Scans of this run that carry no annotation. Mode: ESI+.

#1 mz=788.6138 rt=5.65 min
{184.072/26 265.252/1 337.275/1 339.289/1 339.321/1 353.288/1 368.333/1 369.329/1 385.347/1 387.358/1 577.529/2 589.503/1 601.518/4 601.556/1 602.525/6 603.529/60 603.572/1 608.527/1 647.465/1 647.507/3 730.533/12 770.534/3 770.612/1 786.082/1 788.610/100}

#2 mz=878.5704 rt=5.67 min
{184.073/14 313.274/1 447.347/1 601.515/15 861.549/2 878.566/100}

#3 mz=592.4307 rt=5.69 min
{116.968/10 116.980/2 134.974/2 195.036/100 381.062/4 427.006/10 428.023/11 488.063/3 532.223/5 534.357/6 574.551/7 592.436/10}

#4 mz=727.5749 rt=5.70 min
{59.065/2 86.098/1 146.982/4 184.072/33 195.037/4 253.084/4 444.251/1 520.753/1 521.459/2 522.437/1 522.454/3 533.350/2 543.432/4 544.440/11 544.472/1 544.488/2 602.163/1 668.432/21 668.520/1 709.552/1 710.517/1 725.240/1 727.566/100}

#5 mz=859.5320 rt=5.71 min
{184.071/5 283.018/11 577.518/4 580.519/1 581.537/1 599.495/2 674.519/1 713.424/1 760.571/1 777.606/1 779.614/1 801.646/1 816.453/1 842.522/1 856.746/1 859.524/100}

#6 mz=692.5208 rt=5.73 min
{124.999/1 184.073/27 239.237/1 421.264/1 549.484/79 577.523/2 675.497/4 690.326/1 692.522/100}

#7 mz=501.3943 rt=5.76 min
{77.006/2 99.027/3 117.036/27 135.061/2 137.132/1 143.089/1 195.035/6 199.109/1 217.121/2 232.977/1 314.980/3 315.026/3 340.218/3 341.303/33 341.322/9 397.022/1 409.345/19 409.374/3 427.372/8 469.355/1 483.383/100 501.395/16}

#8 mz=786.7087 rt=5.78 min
{184.073/10 339.286/1 341.300/1 367.335/9 385.344/7 402.374/3 601.518/100 645.479/1 728.529/5 768.558/1}

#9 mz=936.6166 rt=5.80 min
{184.073/15 652.536/14 742.506/5 742.559/5 804.635/14 822.636/3 837.543/7 876.496/8 878.529/6 878.566/100 902.596/8 936.627/28}

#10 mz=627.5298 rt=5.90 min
{119.087/1 149.074/1 203.180/1 267.270/1 269.227/1 341.304/13 395.316/1 420.384/2 497.411/14 609.463/6 625.526/1 627.532/100}

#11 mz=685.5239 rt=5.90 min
{59.063/7 119.086/3 120.088/1 195.032/1 196.042/1 342.025/1 420.383/2 429.093/1 430.085/1 430.120/1 497.414/20 520.422/1 534.388/1 544.500/1 609.461/7 627.465/4 627.491/2 627.519/1 668.455/10 668.482/4 685.529/100}

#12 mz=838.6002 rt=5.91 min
{184.073/6 651.535/5 652.536/7 653.545/100 697.513/3 780.552/44}

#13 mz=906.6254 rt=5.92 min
{341.305/3 342.308/3 343.313/1 627.533/23 628.537/32 629.540/100 889.569/24}

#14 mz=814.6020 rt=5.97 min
{184.073/7 341.304/3 342.308/4 343.311/2 627.532/10 628.534/14 629.541/100 673.506/1 756.549/41}

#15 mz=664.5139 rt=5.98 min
{86.101/1 124.998/1 133.097/1 184.073/35 245.193/1 263.197/2 273.183/1 285.239/1 365.232/19 393.255/1 393.270/1 467.434/1 467.458/1 485.450/1 549.481/12 549.521/2 647.484/19 647.556/3 664.523/100}

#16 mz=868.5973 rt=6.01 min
{184.073/3 587.546/1 591.531/100 652.537/3 681.565/1 683.576/4 781.549/2 808.451/3 808.571/4 810.567/11 810.604/4 851.554/9 851.586/4 868.585/27}

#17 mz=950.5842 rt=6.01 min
{184.074/10 756.551/100 765.464/1 890.489/1 890.526/1 890.561/2 947.500/1 950.582/29}

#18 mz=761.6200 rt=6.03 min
{124.999/1 184.073/46 185.075/3 620.530/2 685.566/1 703.573/100}

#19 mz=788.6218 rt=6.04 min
{184.073/5 265.252/2 339.289/2 352.284/3 601.598/2 603.531/100 647.501/12 788.615/5}

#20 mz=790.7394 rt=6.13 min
{184.072/5 369.351/100 386.378/2 387.362/1 404.388/34 591.530/2 603.532/7 604.537/8 605.541/58 649.516/4 790.742/2}

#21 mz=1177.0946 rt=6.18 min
{368.175/1 369.351/96 386.377/4 387.363/2 403.100/1 404.387/100 790.741/47}

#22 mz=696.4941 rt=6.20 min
{67.055/1 93.072/1 105.075/1 107.084/1 131.085/1 151.112/1 215.180/1 231.179/1 233.192/2 264.268/1 292.297/2 292.319/1 307.225/40 333.245/1 336.232/2 339.294/1 361.275/2 388.250/1 389.028/1 390.275/25 430.228/6 551.555/1 552.517/1 553.498/4 555.470/17 581.533/1 605.482/1 618.033/1 638.502/1 678.486/1 679.447/4 694.248/1 696.491/100}

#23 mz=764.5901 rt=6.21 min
{184.073/20 337.274/1 579.529/38 623.497/29 706.533/100}

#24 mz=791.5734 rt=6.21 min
{184.072/21 185.075/3 369.351/15 370.353/16 404.388/5 405.392/5 604.529/2 605.537/4 606.548/24 650.518/4 731.210/1 732.552/8 733.553/100 791.575/55}

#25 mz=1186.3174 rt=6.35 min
{352.283/1 605.546/92 606.550/77 607.552/20 608.553/1 790.554/100 791.557/86 792.558/31 1186.326/2}

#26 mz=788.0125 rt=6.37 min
{125.003/1 184.073/23 185.071/3 339.302/2 601.606/4 603.534/100 604.561/1 605.560/2 711.592/1 729.574/1 729.592/2 732.577/2 770.605/2}

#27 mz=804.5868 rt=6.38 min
{184.073/5 265.253/1 339.286/1 341.306/1 599.503/2 603.613/1 605.547/100 619.554/2 621.482/23 745.475/25 801.986/1}

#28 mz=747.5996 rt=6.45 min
{184.073/96 185.075/4 308.296/4 339.287/3 340.288/3 585.569/3 603.527/7 604.535/100 606.540/8 720.551/2 729.560/2 729.588/2 730.536/8}

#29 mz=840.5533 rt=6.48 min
{184.073/13 655.563/44 699.531/32 782.565/100 840.563/56}

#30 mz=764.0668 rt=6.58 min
{184.072/62 185.075/9 264.270/6 265.269/5 266.274/4 282.280/4 547.504/3 548.545/3 564.534/4 566.540/24 567.538/3 578.509/10 578.541/6 579.536/27 584.561/26 585.564/4 598.481/4 601.511/8 601.544/3 602.504/5 606.554/5 621.517/5 623.498/100 706.519/5 706.548/11 721.484/4 728.590/39 728.642/5 729.574/5 745.962/3 746.565/12 746.596/52 747.579/18 758.555/10 758.590/5 759.596/3}

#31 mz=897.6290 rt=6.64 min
{184.071/2 264.269/4 356.355/1 590.581/2 602.581/18 604.613/2 620.592/18 638.605/3 703.573/5 782.644/100 798.594/1 800.656/36 862.601/5 880.617/33}

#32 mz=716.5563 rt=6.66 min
{184.073/25 476.312/1 575.499/24 716.552/100}

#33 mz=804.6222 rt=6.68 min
{184.073/15 605.548/5 619.563/88 621.480/1 746.567/100}

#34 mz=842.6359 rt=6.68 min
{184.073/13 657.578/28 701.548/3 784.580/100}

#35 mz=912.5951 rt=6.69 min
{184.074/12 718.571/100 832.658/21 912.596/27}

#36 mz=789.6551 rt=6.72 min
{184.073/27 604.536/8 731.603/100}

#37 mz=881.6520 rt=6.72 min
{264.268/8 586.590/6 588.608/1 604.600/19 622.611/3 766.652/100 784.665/29 846.610/4 864.616/47}

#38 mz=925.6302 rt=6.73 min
{184.073/12 264.268/3 265.271/2 355.070/2 356.071/1 371.100/1 429.087/1 612.601/1 613.609/6 630.615/4 631.619/18 648.628/1 649.627/4 731.603/65 792.669/5 793.671/100 810.677/3 811.682/42 828.690/1 873.626/4 890.637/2 891.639/74 908.659/5 925.629/12}

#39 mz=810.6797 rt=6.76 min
{125.000/2 184.073/100 264.268/20 612.606/9 630.613/34 648.630/5 792.668/73 807.993/3}

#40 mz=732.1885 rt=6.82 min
{86.099/1 125.000/2 184.074/100 185.076/8 264.269/2 265.273/3 266.274/1 549.537/1 551.544/2 552.555/1 591.526/2 713.603/7 714.579/2 714.609/4}

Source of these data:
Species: Mus musculus
Genotype: wild type
Strain: BTBR
Treatment: control diet
Material: sciatic nerve
Time: 36 weeks of age
Method: QTOF positive mode
Title: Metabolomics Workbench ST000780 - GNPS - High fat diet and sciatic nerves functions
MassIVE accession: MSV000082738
